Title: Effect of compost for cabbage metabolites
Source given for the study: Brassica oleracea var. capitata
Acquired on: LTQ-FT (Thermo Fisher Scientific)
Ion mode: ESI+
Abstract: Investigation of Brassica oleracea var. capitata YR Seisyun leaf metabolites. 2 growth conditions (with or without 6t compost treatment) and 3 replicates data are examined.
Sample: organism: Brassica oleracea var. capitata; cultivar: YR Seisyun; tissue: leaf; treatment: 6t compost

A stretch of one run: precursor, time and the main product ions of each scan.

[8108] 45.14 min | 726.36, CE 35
[403.41,15];
[596.47,13];
[613.48,100];
[614.48,33];
[627.56,73];
[628.65,32];
[631.55,56];
[638.54,15];
[707.51,48];
[708.50,33]

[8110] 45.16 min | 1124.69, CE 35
[994.55,6];
[995.60,8];
[1038.60,4];
[1065.79,83];
[1066.67,100];
[1096.72,4];
[1105.72,14];
[1106.65,30]

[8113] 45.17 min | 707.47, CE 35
[521.32,5];
[595.43,100];
[609.34,5];
[613.60,12];
[689.23,6]

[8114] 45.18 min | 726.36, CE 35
[346.45,10];
[363.13,17];
[469.07,18];
[613.44,100];
[627.33,24];
[628.07,19];
[631.42,21];
[639.32,17];
[707.76,29];
[708.60,31]

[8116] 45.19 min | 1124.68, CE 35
[994.66,6];
[995.62,7];
[1038.66,4];
[1065.71,85];
[1066.63,100];
[1095.67,3];
[1096.76,4];
[1105.66,18];
[1106.60,26]

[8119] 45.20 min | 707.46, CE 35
[539.46,5];
[595.51,100];
[609.26,4];
[613.58,5];
[689.32,4]

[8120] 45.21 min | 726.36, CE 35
[458.34,14];
[495.34,26];
[599.63,33];
[609.52,21];
[612.32,18];
[613.47,100];
[614.53,61];
[627.40,62];
[699.28,15];
[707.38,74]

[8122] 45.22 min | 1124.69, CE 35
[994.57,7];
[995.66,7];
[1038.62,4];
[1065.69,86];
[1066.63,100];
[1096.66,4];
[1105.69,20];
[1106.68,25]

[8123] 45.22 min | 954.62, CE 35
[570.42,20];
[595.24,17];
[613.48,100];
[757.09,16];
[807.30,25];
[825.13,42];
[861.68,15];
[873.03,42];
[935.65,27];
[936.37,95]

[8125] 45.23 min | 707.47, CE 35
[577.41,5];
[595.49,100];
[613.62,12];
[689.41,7]

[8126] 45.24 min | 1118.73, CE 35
[316.92,38];
[512.52,38];
[698.57,40];
[877.58,73];
[929.08,36];
[1008.65,67];
[1060.77,55];
[1072.52,47];
[1090.63,67];
[1091.77,100]

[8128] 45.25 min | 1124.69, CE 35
[994.61,8];
[995.69,8];
[1037.69,3];
[1038.75,3];
[1065.69,96];
[1066.66,100];
[1096.75,4];
[1105.69,22];
[1106.67,25]

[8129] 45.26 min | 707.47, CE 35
[521.51,5];
[595.54,100];
[609.51,10];
[613.55,6];
[675.25,3]

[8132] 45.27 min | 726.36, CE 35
[282.05,20];
[487.24,21];
[497.65,33];
[612.76,19];
[613.56,41];
[614.55,100];
[627.45,69];
[628.52,25];
[631.36,30];
[707.42,68]

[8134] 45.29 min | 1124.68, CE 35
[994.54,7];
[995.55,7];
[1038.63,4];
[1065.65,80];
[1066.62,100];
[1095.65,3];
[1096.64,4];
[1105.67,21];
[1106.65,27]

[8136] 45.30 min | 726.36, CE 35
[329.43,16];
[541.55,14];
[587.08,16];
[596.37,21];
[613.34,100];
[614.53,25];
[627.37,52];
[628.27,40];
[632.55,19];
[707.40,31]

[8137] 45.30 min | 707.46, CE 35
[429.35,4];
[521.60,4];
[595.60,100];
[609.31,8];
[612.73,3];
[613.61,6];
[689.42,6]

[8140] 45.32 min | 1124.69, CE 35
[994.61,4];
[995.59,6];
[1038.67,3];
[1065.64,59];
[1066.62,100];
[1096.65,4];
[1105.69,14];
[1106.65,25]

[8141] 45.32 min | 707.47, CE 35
[521.50,5];
[577.39,3];
[595.53,100];
[609.40,5];
[613.51,8];
[689.40,6]

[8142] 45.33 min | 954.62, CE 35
[308.18,20];
[595.57,14];
[613.45,100];
[637.50,14];
[659.38,20];
[789.44,20];
[791.38,17];
[807.32,22];
[824.18,17];
[936.31,74]

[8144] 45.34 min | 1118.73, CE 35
[360.19,36];
[461.25,24];
[651.33,37];
[788.72,31];
[816.60,48];
[910.41,34];
[976.75,32];
[1006.51,29];
[1008.66,33];
[1091.48,100]

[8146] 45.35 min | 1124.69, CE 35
[994.57,5];
[995.61,6];
[1037.69,3];
[1038.64,4];
[1065.63,91];
[1066.60,100];
[1096.71,3];
[1105.70,20];
[1106.64,24]

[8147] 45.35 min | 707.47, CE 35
[519.10,3];
[539.36,4];
[595.55,100];
[609.35,7];
[613.54,8];
[675.64,3];
[689.47,10]

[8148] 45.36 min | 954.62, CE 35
[330.47,16];
[595.56,14];
[613.55,100];
[695.26,8];
[697.62,9];
[756.92,9];
[807.24,44];
[824.47,15];
[825.34,12];
[936.23,54]

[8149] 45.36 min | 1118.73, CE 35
[740.54,23];
[754.33,25];
[779.76,22];
[877.39,71];
[910.64,23];
[914.78,68];
[1008.64,59];
[1047.55,23];
[1059.68,25];
[1091.41,100]

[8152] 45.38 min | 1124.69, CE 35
[994.66,7];
[995.61,6];
[1037.68,3];
[1038.60,3];
[1065.65,88];
[1066.64,100];
[1095.61,3];
[1096.72,3];
[1105.66,19];
[1106.67,25]

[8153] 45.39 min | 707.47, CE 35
[521.30,6];
[595.43,100];
[609.36,5];
[613.47,7];
[689.44,4]

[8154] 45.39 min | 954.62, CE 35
[404.88,16];
[595.04,10];
[613.58,100];
[789.47,14];
[807.37,19];
[824.24,12];
[825.32,16];
[830.60,10];
[936.21,91];
[937.18,12]

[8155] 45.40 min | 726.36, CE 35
[340.00,30];
[539.55,19];
[610.43,33];
[613.45,100];
[614.43,27];
[627.49,43];
[628.39,38];
[631.50,40];
[632.35,23];
[707.53,95]

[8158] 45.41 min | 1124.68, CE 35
[994.63,9];
[995.63,6];
[1037.57,4];
[1038.59,4];
[1065.61,100];
[1066.60,90];
[1096.65,4];
[1105.63,23];
[1106.61,23]

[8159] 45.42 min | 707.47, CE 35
[521.58,5];
[577.48,5];
[594.99,9];
[595.62,100];
[609.58,8];
[613.43,8]

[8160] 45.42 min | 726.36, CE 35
[416.35,16];
[596.86,27];
[608.89,25];
[613.52,100];
[614.51,62];
[627.18,96];
[628.50,50];
[631.70,18];
[637.46,17];
[707.29,44]

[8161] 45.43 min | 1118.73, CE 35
[350.24,33];
[650.99,30];
[764.19,53];
[876.69,29];
[916.70,33];
[1007.89,39];
[1021.63,41];
[1034.25,34];
[1075.66,53];
[1091.72,100]

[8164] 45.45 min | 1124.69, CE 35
[994.59,7];
[995.58,7];
[1037.65,4];
[1038.62,4];
[1065.63,100];
[1066.64,94];
[1095.63,4];
[1096.63,3];
[1105.67,22];
[1106.67,24]

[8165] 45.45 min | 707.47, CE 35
[521.61,3];
[577.48,4];
[595.49,100];
[609.58,5];
[613.41,7];
[689.53,5]

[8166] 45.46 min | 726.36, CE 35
[275.31,6];
[371.06,12];
[519.03,11];
[526.22,6];
[613.43,100];
[614.39,6];
[627.47,35];
[631.65,10];
[707.42,10];
[708.26,15]

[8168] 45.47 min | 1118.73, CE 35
[768.51,35];
[833.68,69];
[863.80,50];
[909.31,52];
[948.51,53];
[963.02,50];
[1008.48,83];
[1047.72,37];
[1074.84,38];
[1091.64,100]

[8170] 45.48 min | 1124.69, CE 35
[994.56,4];
[995.61,6];
[1038.71,4];
[1065.74,53];
[1066.64,100];
[1096.68,5];
[1105.86,14];
[1106.68,22]

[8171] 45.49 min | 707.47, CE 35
[577.55,3];
[595.46,100];
[609.40,8];
[613.59,7]

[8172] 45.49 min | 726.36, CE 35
[331.36,32];
[604.36,26];
[613.47,100];
[614.47,77];
[627.35,86];
[628.62,63];
[631.60,40];
[690.50,27];
[699.25,32];
[708.46,55]

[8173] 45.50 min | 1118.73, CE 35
[457.57,12];
[630.79,15];
[916.89,11];
[962.43,23];
[1008.94,23];
[1061.90,20];
[1071.69,31];
[1087.67,21];
[1090.48,23];
[1091.76,100]

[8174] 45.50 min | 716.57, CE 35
[365.09,21];
[435.15,20];
[491.13,23];
[503.24,43];
[536.45,25];
[554.26,100];
[595.14,15];
[604.36,56];
[618.48,16];
[680.98,23]

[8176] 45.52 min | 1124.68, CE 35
[994.57,5];
[995.63,8];
[1038.70,3];
[1065.64,69];
[1066.62,100];
[1096.72,4];
[1105.66,16];
[1106.61,25]

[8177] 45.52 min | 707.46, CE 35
[539.48,3];
[577.37,6];
[595.49,100];
[609.31,5];
[613.55,7]

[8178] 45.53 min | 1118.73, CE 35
[338.22,35];
[681.25,57];
[698.57,40];
[719.26,40];
[736.28,39];
[763.54,37];
[782.67,41];
[827.58,88];
[1047.64,100];
[1091.63,77]

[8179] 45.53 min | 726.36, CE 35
[517.66,15];
[568.29,9];
[609.37,13];
[613.46,100];
[614.57,13];
[627.38,51];
[628.44,21];
[655.64,19];
[689.59,18];
[708.31,36]

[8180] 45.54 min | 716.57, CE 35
[507.01,30];
[540.22,34];
[554.31,100];
[575.50,20];
[586.43,24];
[589.52,28];
[604.34,76];
[618.16,49];
[688.40,20];
[697.99,30]

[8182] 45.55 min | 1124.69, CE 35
[994.54,5];
[995.61,8];
[1038.69,4];
[1065.67,70];
[1066.62,100];
[1095.61,3];
[1096.62,4];
[1105.68,19];
[1106.67,24]

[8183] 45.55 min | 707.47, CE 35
[521.57,3];
[539.34,4];
[577.40,6];
[595.54,100];
[609.49,5];
[613.47,6]

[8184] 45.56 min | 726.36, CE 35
[217.24,12];
[276.30,27];
[596.52,46];
[609.85,11];
[613.46,100];
[614.59,22];
[627.36,65];
[628.53,18];
[638.21,14];
[707.44,23]

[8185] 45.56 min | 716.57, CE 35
[203.16,21];
[306.38,18];
[422.44,18];
[468.23,25];
[504.45,28];
[544.47,24];
[554.61,100];
[576.83,19];
[618.45,39];
[636.73,28]

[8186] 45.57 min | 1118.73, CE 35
[666.15,18];
[694.16,24];
[781.91,19];
[828.49,17];
[830.31,25];
[866.27,16];
[1008.45,42];
[1055.18,39];
[1056.63,18];
[1091.63,100]

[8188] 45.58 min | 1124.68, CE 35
[994.57,6];
[995.56,7];
[1038.69,4];
[1065.63,75];
[1066.62,100];
[1096.64,4];
[1105.60,16];
[1106.62,26]

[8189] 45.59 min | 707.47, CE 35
[521.46,6];
[539.60,5];
[594.80,5];
[595.44,100];
[609.44,9]

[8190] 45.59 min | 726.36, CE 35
[325.39,16];
[375.30,17];
[613.41,100];
[614.40,28];
[626.95,23];
[627.66,38];
[685.22,13];
[688.73,14];
[694.51,19];
[708.04,25]

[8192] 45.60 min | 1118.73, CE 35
[431.13,22];
[570.43,19];
[720.62,16];
[825.35,16];
[890.70,15];
[910.48,15];
[990.97,27];
[994.82,22];
[1075.85,18];
[1091.77,100]

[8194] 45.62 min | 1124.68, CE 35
[994.70,6];
[995.60,7];
[1038.78,4];
[1065.62,73];
[1066.63,100];
[1096.66,3];
[1105.70,18];
[1106.68,24]

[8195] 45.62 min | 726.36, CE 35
[467.60,20];
[565.30,18];
[596.46,90];
[609.18,23];
[613.38,100];
[614.47,100];
[627.53,73];
[628.71,54];
[631.42,41];
[707.52,25]

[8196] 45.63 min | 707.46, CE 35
[521.36,7];
[577.59,3];
[595.46,100];
[609.40,7];
[613.48,8];
[670.97,5];
[689.21,6]

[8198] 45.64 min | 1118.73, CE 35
[688.54,28];
[736.36,37];
[782.25,24];
[877.84,52];
[910.52,24];
[944.88,40];
[948.46,24];
[1075.66,80];
[1089.27,24];
[1091.64,100]

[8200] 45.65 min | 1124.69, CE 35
[994.52,7];
[995.69,7];
[1037.62,3];
[1065.59,80];
[1066.61,100];
[1096.69,3];
[1105.64,17];
[1106.60,26]

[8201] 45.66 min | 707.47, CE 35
[317.19,3];
[409.56,4];
[465.33,4];
[521.61,5];
[595.54,100];
[609.42,6];
[613.61,7];
[689.33,5]

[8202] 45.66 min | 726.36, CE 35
[312.23,18];
[342.45,16];
[509.44,21];
[595.40,23];
[613.53,91];
[614.39,25];
[627.60,100];
[628.40,34];
[631.80,25];
[708.11,54]

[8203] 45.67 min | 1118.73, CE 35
[503.27,44];
[696.32,100];
[765.60,50];
[777.64,34];
[890.71,38];
[1020.82,34];
[1089.49,89];
[1091.06,53];
[1091.91,45];
[1100.71,39]

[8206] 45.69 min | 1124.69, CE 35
[994.66,6];
[995.74,6];
[1038.66,4];
[1065.71,83];
[1066.64,100];
[1095.68,3];
[1096.68,4];
[1105.67,19];
[1106.66,28]

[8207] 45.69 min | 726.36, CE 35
[255.22,14];
[416.07,13];
[444.21,16];
[488.19,14];
[613.31,100];
[627.60,44];
[628.63,13];
[631.67,14];
[707.34,34];
[708.31,42]

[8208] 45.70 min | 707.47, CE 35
[521.44,6];
[539.62,6];
[595.47,100];
[609.32,6];
[613.63,9];
[689.47,3]

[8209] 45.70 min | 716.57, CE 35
[404.44,12];
[439.35,14];
[463.32,19];
[519.18,28];
[536.72,21];
[554.21,100];
[558.42,12];
[618.40,12];
[636.69,12];
[698.39,22]

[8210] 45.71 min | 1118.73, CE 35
[380.52,39];
[584.39,18];
[865.22,52];
[867.45,22];
[875.50,28];
[910.69,22];
[969.17,21];
[1008.53,35];
[1047.71,24];
[1091.68,100]

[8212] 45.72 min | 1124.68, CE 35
[994.53,5];
[995.67,8];
[1038.72,3];
[1065.68,73];
[1066.64,100];
[1095.57,3];
[1096.71,3];
[1105.65,15];
[1106.63,26]

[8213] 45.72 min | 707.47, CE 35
[521.48,3];
[539.43,3];
[595.54,100];
[609.43,5];
[613.44,5];
[689.43,5]

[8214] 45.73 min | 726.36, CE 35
[329.24,13];
[493.50,16];
[506.91,17];
[587.60,14];
[605.35,13];
[613.28,100];
[627.39,48];
[628.40,56];
[707.28,43];
[708.63,46]

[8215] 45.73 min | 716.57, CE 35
[370.74,43];
[439.37,54];
[476.64,31];
[482.57,31];
[554.25,100];
[596.33,48];
[604.64,48];
[618.60,34];
[634.64,37];
[697.99,38]

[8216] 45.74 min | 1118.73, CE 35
[339.27,28];
[521.39,17];
[678.32,26];
[819.67,25];
[870.72,20];
[911.50,22];
[947.30,17];
[948.83,19];
[1075.86,20];
[1091.65,100]

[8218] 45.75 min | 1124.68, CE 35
[994.56,5];
[995.64,7];
[1037.65,4];
[1065.65,85];
[1066.59,100];
[1096.72,3];
[1105.63,18];
[1106.60,27]

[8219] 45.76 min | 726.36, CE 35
[371.24,26];
[484.64,14];
[585.75,15];
[613.44,59];
[614.27,27];
[627.39,100];
[628.51,48];
[632.45,24];
[707.38,27];
[708.17,50]

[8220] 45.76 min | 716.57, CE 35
[341.03,30];
[355.16,43];
[439.26,30];
[536.72,29];
[554.46,73];
[561.40,30];
[604.56,60];
[618.47,100];
[698.59,45];
[699.28,32]

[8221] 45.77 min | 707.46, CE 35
[503.47,5];
[521.33,3];
[595.49,100];
[609.37,12];
[613.32,5]

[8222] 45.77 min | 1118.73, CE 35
[602.47,14];
[650.18,10];
[672.37,38];
[796.99,9];
[933.05,13];
[948.37,21];
[1008.58,41];
[1013.48,13];
[1061.74,30];
[1091.72,100]

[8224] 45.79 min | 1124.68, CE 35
[994.54,7];
[995.62,5];
[1037.68,3];
[1038.68,4];
[1065.69,100];
[1066.63,96];
[1095.67,4];
[1096.74,3];
[1105.66,22];
[1106.67,25]

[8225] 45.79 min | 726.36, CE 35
[253.09,21];
[455.33,14];
[597.64,25];
[613.62,40];
[614.41,16];
[627.48,100];
[628.30,30];
[658.64,19];
[685.64,14];
[707.77,23]

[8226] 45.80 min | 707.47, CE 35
[521.44,6];
[577.54,3];
[595.52,100];
[609.35,6];
[613.40,5]

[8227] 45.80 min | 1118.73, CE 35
[540.35,40];
[602.21,33];
[736.39,42];
[763.45,46];
[849.17,57];
[956.50,34];
[962.67,44];
[991.81,37];
[1075.79,50];
[1091.66,100]

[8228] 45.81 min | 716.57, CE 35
[267.09,41];
[370.90,27];
[438.02,35];
[439.14,55];
[519.35,44];
[524.93,31];
[554.03,75];
[554.69,91];
[604.41,100];
[618.55,63]

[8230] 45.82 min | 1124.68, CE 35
[994.60,7];
[995.70,7];
[1038.64,4];
[1065.67,100];
[1066.62,96];
[1095.63,3];
[1096.69,4];
[1105.66,22];
[1106.67,26]

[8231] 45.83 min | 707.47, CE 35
[521.46,4];
[595.45,100];
[609.43,9];
[689.32,7]

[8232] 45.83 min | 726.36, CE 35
[446.40,9];
[596.42,18];
[609.38,8];
[613.45,100];
[614.49,25];
[627.40,26];
[628.65,20];
[689.33,8];
[707.32,35];
[708.44,19]

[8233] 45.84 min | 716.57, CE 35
[265.27,34];
[300.28,78];
[371.02,44];
[536.54,64];
[554.51,100];
[575.55,50];
[604.48,59];
[697.88,30];
[698.58,92];
[699.55,32]

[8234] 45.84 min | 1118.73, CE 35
[722.39,27];
[877.41,31];
[880.89,44];
[910.59,36];
[986.58,31];
[1008.49,51];
[1023.66,35];
[1075.11,39];
[1090.47,35];
[1091.74,100]

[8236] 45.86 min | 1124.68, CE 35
[994.72,4];
[995.64,7];
[1038.68,3];
[1065.64,46];
[1066.60,100];
[1096.74,4];
[1105.81,14];
[1106.69,25]

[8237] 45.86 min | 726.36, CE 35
[527.52,30];
[596.53,42];
[613.37,100];
[614.26,24];
[627.14,54];
[628.39,32];
[640.52,24];
[689.28,28];
[707.53,46];
[708.31,63]

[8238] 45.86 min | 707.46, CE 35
[521.35,4];
[539.34,8];
[559.51,4];
[577.61,5];
[595.42,100];
[609.52,7];
[613.47,7]

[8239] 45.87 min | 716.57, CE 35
[263.05,22];
[310.28,29];
[438.88,27];
[444.83,27];
[503.52,28];
[554.40,100];
[604.48,53];
[618.34,35];
[698.41,26];
[706.81,39]

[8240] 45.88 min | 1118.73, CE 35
[540.34,24];
[702.84,86];
[962.50,64];
[1008.79,36];
[1020.36,31];
[1088.71,24];
[1089.57,27];
[1090.61,42];
[1091.76,100];
[1104.15,27]

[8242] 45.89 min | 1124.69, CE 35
[994.61,6];
[995.58,6];
[1038.59,4];
[1065.70,69];
[1066.64,100];
[1096.72,5];
[1105.71,17];
[1106.67,24]

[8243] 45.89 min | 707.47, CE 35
[521.57,6];
[577.47,5];
[594.01,4];
[595.52,100];
[609.47,12];
[675.64,3];
[689.52,6]

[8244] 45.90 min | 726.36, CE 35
[585.26,15];
[596.36,55];
[597.51,20];
[609.22,27];
[613.42,100];
[614.36,50];
[627.45,66];
[631.48,43];
[707.39,39];
[708.34,21]

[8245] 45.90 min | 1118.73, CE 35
[592.62,28];
[609.94,34];
[799.39,28];
[877.13,33];
[910.49,100];
[925.01,51];
[962.61,51];
[1008.55,79];
[1077.27,48];
[1091.57,74]

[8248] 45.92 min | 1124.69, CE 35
[994.51,6];
[995.62,8];
[1038.66,5];
[1065.61,87];
[1066.61,100];
[1096.68,4];
[1105.68,20];
[1106.64,23]

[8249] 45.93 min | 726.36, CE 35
[596.27,44];
[609.24,14];
[613.44,100];
[614.56,37];
[627.56,99];
[628.52,14];
[631.49,18];
[689.53,12];
[707.45,31];
[708.49,15]

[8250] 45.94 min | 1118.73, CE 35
[499.41,26];
[895.62,22];
[962.48,21];
[978.60,27];
[993.10,23];
[1000.23,35];
[1008.70,42];
[1023.44,30];
[1089.54,31];
[1091.82,100]

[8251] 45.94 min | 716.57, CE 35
[428.73,18];
[509.53,54];
[554.61,62];
[594.22,19];
[604.53,22];
[612.11,28];
[618.33,100];
[632.43,23];
[698.29,28];
[716.71,21]

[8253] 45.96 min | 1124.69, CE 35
[995.61,7];
[1038.66,3];
[1065.66,39];
[1066.64,100];
[1096.66,4];
[1105.83,14];
[1106.70,21]

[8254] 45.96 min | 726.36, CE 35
[304.89,24];
[596.41,44];
[609.25,22];
[613.46,100];
[614.49,40];
[627.50,92];
[628.64,73];
[631.53,29];
[707.34,36];
[708.33,29]

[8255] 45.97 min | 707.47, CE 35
[521.69,5];
[595.42,100];
[609.46,4];
[613.56,11];
[627.53,3];
[675.44,3];
[689.15,4]

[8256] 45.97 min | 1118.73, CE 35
[515.59,49];
[794.16,52];
[906.56,100];
[929.06,70];
[945.87,48];
[1006.56,44];
[1008.68,52];
[1089.75,68];
[1091.30,64];
[1091.96,63]

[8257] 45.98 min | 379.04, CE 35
[309.98,30];
[310.98,100]

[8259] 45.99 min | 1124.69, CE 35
[994.57,8];
[995.58,7];
[1037.62,3];
[1038.65,4];
[1065.69,100];
[1066.64,98];
[1095.64,4];
[1096.73,4];
[1105.68,23];
[1106.67,25]

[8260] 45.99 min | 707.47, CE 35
[521.50,4];
[539.41,4];
[594.94,15];
[595.59,100];
[609.36,5];
[613.67,11];
[689.45,6]

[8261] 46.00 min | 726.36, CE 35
[349.65,16];
[596.52,58];
[609.43,27];
[610.66,14];
[613.20,100];
[614.08,70];
[627.54,81];
[631.56,22];
[707.36,70];
[708.31,29]

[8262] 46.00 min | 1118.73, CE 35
[583.52,35];
[690.02,50];
[887.63,55];
[915.52,61];
[962.46,34];
[964.62,32];
[1075.73,48];
[1089.32,35];
[1091.08,60];
[1091.99,100]

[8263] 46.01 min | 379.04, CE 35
[310.00,30];
[311.06,100]

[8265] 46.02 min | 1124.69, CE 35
[994.57,5];
[995.54,8];
[1038.69,4];
[1065.69,66];
[1066.64,100];
[1096.62,4];
[1105.58,13];
[1106.61,29]

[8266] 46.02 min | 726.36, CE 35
[318.19,11];
[572.53,10];
[609.66,13];
[613.49,100];
[614.69,31];
[627.42,38];
[628.46,12];
[632.10,17];
[707.55,12];
[708.27,20]

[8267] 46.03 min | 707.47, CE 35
[503.44,3];
[521.63,5];
[577.44,3];
[595.51,100];
[609.48,11];
[613.54,11];
[689.48,5]

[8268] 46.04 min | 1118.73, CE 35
[515.18,12];
[765.56,13];
[877.27,16];
[909.56,18];
[1008.45,16];
[1060.09,13];
[1075.66,27];
[1089.72,34];
[1091.57,100];
[1102.39,13]

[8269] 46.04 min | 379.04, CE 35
[309.95,33];
[310.95,100]

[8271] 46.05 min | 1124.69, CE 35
[994.55,7];
[995.55,7];
[1037.58,4];
[1038.63,4];
[1065.63,88];
[1066.61,100];
[1095.61,4];
[1105.62,21];
[1106.60,26]
